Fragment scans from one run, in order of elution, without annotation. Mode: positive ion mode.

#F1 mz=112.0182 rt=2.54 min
56.965 41
61.040 10
68.008 25
70.943 19
77.013 74
84.081 4
86.018 17
88.005 5
89.002 100
98.008 59

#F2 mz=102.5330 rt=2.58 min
56.965 100
70.013 12
79.018 47
88.024 20

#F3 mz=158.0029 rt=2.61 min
56.965 3
78.998 25
97.008 67
106.992 63
120.024 3
125.003 100
130.008 6
148.018 6

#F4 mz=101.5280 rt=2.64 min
56.965 100
70.013 18
79.018 54
88.023 17

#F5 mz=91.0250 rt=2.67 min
56.965 100
70.013 3
79.018 9
88.024 10

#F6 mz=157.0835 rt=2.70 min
56.965 100
74.932 5
74.938 11
92.948 5
97.992 17
115.964 23
116.002 10
126.955 5
133.974 5
157.084 7

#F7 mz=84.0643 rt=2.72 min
56.050 100
60.958 9
67.055 4
72.028 9

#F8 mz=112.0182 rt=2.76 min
56.966 40
61.040 15
68.008 24
70.942 15
77.013 81
84.081 5
86.019 29
89.002 100
97.010 4
98.008 58

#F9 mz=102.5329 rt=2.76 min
56.965 100
70.013 11
79.018 45
88.024 21

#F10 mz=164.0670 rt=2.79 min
81.945 6
82.014 15
100.025 100
116.966 6
117.966 14
118.035 25
123.040 13
139.982 12
140.982 32
141.025 77

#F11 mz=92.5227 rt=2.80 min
56.965 3
59.002 3
60.958 100
66.980 4
72.010 6
81.015 17
90.020 6

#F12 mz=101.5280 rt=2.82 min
56.965 100
70.013 20
79.018 57
88.023 16

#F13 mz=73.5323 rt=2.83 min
56.050 100
57.034 41
59.641 5
62.315 5
65.481 5
71.030 25

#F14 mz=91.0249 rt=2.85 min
56.965 100
79.018 18
88.024 10

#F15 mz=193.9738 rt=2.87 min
58.066 25
107.049 19
135.044 100

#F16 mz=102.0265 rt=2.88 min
56.965 100
70.013 15
79.018 50
88.024 22

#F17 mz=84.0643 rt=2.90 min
56.050 100
60.958 13
72.028 4

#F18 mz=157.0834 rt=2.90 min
53.940 6
56.965 100
74.932 5
74.938 12
92.948 4
97.992 19
115.964 20
116.002 10
133.975 6
157.085 5

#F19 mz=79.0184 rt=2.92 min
56.965 100
58.505 5
61.011 4
63.998 18
67.510 10
70.564 6
70.567 4
76.516 5
79.022 26

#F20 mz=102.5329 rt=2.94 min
56.965 100
70.013 11
79.018 37
88.024 20

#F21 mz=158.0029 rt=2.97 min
56.965 4
78.998 23
97.008 64
106.992 60
120.024 4
125.003 100
130.008 5
148.019 6

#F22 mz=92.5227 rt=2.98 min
60.958 100
66.900 5
81.015 22
89.123 5

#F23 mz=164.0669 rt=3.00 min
81.945 5
82.014 18
84.960 8
100.025 100
116.966 13
117.966 14
118.035 25
123.040 10
140.982 21
141.025 63

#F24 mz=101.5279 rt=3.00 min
56.965 100
70.013 18
79.018 57
88.024 17

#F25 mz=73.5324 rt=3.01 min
50.296 6
50.586 8
56.050 100
57.034 50
62.351 7
71.030 14
71.296 8
71.300 13

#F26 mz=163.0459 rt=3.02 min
80.946 37
84.960 17
98.956 9
105.034 5
116.966 58
122.019 8
138.034 8
139.982 100
140.030 98
163.046 45

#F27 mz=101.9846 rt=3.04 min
56.965 100
70.013 14
79.018 53
88.024 24

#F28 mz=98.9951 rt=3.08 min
56.965 100
71.050 10
72.045 5
79.055 3
81.045 5
87.005 36
88.023 4

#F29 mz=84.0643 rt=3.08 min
56.050 100
60.958 3
72.028 9

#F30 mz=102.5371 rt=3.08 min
56.965 100
70.013 14
79.018 43
88.024 18

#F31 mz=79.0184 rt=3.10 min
50.061 5
55.146 5
56.965 100
61.011 17
61.140 4
61.222 5
63.998 37
67.511 8
71.032 11
79.022 41

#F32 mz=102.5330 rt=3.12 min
56.965 100
70.013 13
79.018 40
88.023 20

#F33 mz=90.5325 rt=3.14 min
56.965 100
72.081 7
79.018 15
88.023 8

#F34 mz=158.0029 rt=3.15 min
56.965 4
78.998 24
97.008 64
106.992 55
120.024 3
125.003 100
130.008 5
148.018 7

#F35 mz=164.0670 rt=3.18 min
82.014 16
100.025 100
102.092 4
117.966 9
118.035 23
123.040 11
139.982 4
140.982 15
141.025 45

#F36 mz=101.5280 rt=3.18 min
56.965 100
70.013 18
79.018 54
88.023 16

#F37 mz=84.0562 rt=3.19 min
56.050 93
71.046 9
84.056 100

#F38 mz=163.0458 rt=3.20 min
80.945 34
84.960 14
98.956 10
105.034 5
116.966 53
122.019 7
138.034 8
139.982 96
140.030 100
163.046 45

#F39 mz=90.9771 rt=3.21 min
56.965 100
79.018 11
88.024 8

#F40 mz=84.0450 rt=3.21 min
56.050 23
60.958 2
84.045 100

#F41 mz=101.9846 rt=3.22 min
56.965 100
70.013 15
79.018 54
88.024 23

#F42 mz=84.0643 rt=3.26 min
56.050 100
60.958 3
67.055 4
72.028 3

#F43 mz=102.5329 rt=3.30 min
56.966 100
70.013 10
79.018 42
88.024 19

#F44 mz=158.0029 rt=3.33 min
56.965 5
78.998 23
97.008 67
106.992 58
120.024 5
125.003 100
130.008 8
148.018 8

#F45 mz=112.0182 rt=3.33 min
56.050 5
56.965 52
61.040 25
68.008 45
70.943 8
77.013 77
86.019 25
88.005 7
89.002 100
98.008 45

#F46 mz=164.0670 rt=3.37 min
81.946 7
82.014 18
84.960 5
100.025 100
117.966 4
118.035 21
123.040 13
140.030 8
140.982 18
141.025 55

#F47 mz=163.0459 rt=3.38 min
80.946 23
84.960 9
98.956 7
105.034 4
116.966 38
122.019 7
138.034 7
139.982 66
140.030 100
163.046 44

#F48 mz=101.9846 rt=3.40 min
56.965 100
70.013 15
79.018 54
88.024 22

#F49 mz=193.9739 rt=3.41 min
58.066 28
107.049 19
135.044 100

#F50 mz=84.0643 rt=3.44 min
56.050 100

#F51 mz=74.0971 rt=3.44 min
56.050 41
57.034 18
57.070 2
71.768 2
74.097 100

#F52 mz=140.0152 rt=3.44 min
56.965 19
74.097 100
80.946 7
114.089 6
116.965 19
116.972 4

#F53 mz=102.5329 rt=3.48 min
56.965 100
70.013 11
79.018 39
88.024 18

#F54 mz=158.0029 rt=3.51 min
56.965 5
78.998 23
97.008 60
106.992 53
120.024 4
125.003 100
130.008 8
148.018 9

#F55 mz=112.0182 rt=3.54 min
56.965 46
61.040 22
68.008 31
70.943 6
77.013 95
86.018 23
88.024 6
89.002 100
97.010 6
98.007 50

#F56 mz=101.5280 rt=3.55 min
56.965 100
70.013 19
79.018 53
88.023 16

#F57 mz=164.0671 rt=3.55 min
82.014 15
100.025 100
117.966 9
118.035 28
123.040 12
139.982 4
140.030 4
140.982 12
141.025 51
164.070 4

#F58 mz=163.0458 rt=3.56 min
80.946 18
84.960 7
98.956 5
105.034 4
116.966 33
122.019 7
138.034 7
139.982 61
140.030 100
163.046 51

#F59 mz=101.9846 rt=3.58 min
56.965 100
70.013 15
79.018 52
88.024 22

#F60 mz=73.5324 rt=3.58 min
56.050 100
56.396 5
57.034 40
62.338 6
70.825 6
71.030 10
71.722 13

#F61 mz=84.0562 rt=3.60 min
56.050 100
84.056 100

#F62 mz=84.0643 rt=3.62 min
56.050 100

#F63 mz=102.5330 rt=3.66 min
56.965 100
70.013 12
79.018 45
88.024 18

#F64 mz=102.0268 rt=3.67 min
56.965 100
70.013 15
79.018 51
88.024 24

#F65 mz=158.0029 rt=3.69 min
56.965 5
78.998 26
97.008 67
106.992 58
120.024 5
125.003 100
130.008 8
148.018 10
158.003 3

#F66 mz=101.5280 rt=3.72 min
56.965 100
70.013 19
79.018 54
88.023 16

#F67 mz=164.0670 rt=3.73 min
70.944 4
81.946 4
82.014 18
100.025 100
117.966 6
118.035 25
123.040 14
140.982 11
141.025 39
164.070 4

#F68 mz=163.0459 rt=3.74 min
80.946 21
84.960 7
98.956 7
105.034 5
116.966 31
122.019 7
138.034 7
139.982 56
140.030 100
163.046 53

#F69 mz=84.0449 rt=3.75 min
56.050 23
84.045 100

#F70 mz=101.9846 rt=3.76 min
56.965 100
70.013 14
79.018 51
88.024 24

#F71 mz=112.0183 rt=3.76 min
56.965 47
59.003 4
61.040 25
68.008 27
70.943 4
77.013 100
84.081 5
86.018 30
89.002 65
98.008 46

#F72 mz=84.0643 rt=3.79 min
56.050 100

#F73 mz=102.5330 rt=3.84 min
56.965 100
70.013 11
79.018 40
88.023 19

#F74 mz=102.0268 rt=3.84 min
56.965 100
70.013 11
79.018 52
88.024 23

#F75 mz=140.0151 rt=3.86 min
56.965 24
74.097 100
114.089 11
116.965 16
116.973 3

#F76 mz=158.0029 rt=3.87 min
56.965 5
78.998 26
97.008 67
106.992 60
120.023 5
125.003 100
130.008 9
148.018 12

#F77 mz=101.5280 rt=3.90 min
56.965 100
70.013 19
79.018 54
88.024 16

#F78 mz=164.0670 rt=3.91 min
82.014 18
84.960 6
100.025 100
118.035 26
123.040 19
140.030 9
140.982 11
141.025 40

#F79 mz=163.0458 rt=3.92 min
70.095 4
80.946 16
84.960 7
98.956 5
116.966 24
122.019 7
138.034 8
139.982 44
140.030 100
163.046 51

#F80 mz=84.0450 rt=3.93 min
56.050 25
84.045 100

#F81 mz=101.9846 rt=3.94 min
56.965 100
70.013 14
79.018 45
88.024 23

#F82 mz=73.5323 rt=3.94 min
50.813 6
56.050 100
56.132 6
57.034 41
65.849 7
71.425 22

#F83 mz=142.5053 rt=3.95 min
60.958 12
60.987 9
72.938 4
78.997 15
97.008 33
102.013 10
113.964 4
120.024 100

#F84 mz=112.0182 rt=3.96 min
56.966 46
61.040 18
68.008 23
70.942 6
77.013 100
86.018 18
88.005 6
89.002 77
95.024 6
98.007 46

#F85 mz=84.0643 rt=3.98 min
56.050 100
69.058 3

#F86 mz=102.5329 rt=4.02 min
56.965 100
70.013 10
79.018 43
88.024 21

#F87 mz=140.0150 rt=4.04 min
56.965 26
74.097 100
80.946 6
114.089 9
116.965 9
116.973 4

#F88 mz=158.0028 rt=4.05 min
56.966 5
78.997 25
97.008 71
106.992 67
112.112 4
120.024 7
125.002 100
130.008 10
148.018 10
158.003 3

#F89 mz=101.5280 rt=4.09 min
56.965 100
70.013 19
79.018 54
88.023 16

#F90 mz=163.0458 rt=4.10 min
80.945 10
84.960 5
98.956 4
116.966 19
122.019 6
138.034 7
139.982 35
140.030 100
163.046 48

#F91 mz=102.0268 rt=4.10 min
56.965 100
70.013 14
79.018 50
88.023 25

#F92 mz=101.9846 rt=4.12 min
56.965 100
70.013 17
79.018 57
88.024 24

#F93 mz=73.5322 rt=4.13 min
54.711 6
56.050 100
57.034 28
64.195 6

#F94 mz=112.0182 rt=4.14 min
56.965 52
61.040 19
68.008 29
74.975 4
77.013 100
86.018 23
89.002 58
98.007 42
100.029 5

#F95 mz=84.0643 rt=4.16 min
56.050 100
67.055 4

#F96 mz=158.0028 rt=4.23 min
56.965 6
78.998 23
97.008 68
106.992 54
120.024 6
125.002 100
130.008 11
148.019 14

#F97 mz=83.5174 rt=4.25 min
56.050 100
74.088 20
80.113 18

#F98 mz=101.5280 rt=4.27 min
56.965 100
70.013 19
79.018 54
88.023 16

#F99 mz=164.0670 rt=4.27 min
82.014 15
100.025 100
118.035 25
120.102 3
123.041 15
140.030 8
140.983 9
141.025 40
141.051 3

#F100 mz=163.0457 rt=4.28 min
80.945 11
84.960 6
98.956 3
116.966 16
122.019 6
138.034 7
139.982 31
140.030 100
163.046 51

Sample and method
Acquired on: Q Exactive Plus
Material: backyard soil
Method: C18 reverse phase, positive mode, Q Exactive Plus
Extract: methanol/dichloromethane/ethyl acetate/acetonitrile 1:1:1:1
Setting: city: Blue Springs
State: MO
Dataset: Universtiy of Oklahoma USA soils 2019
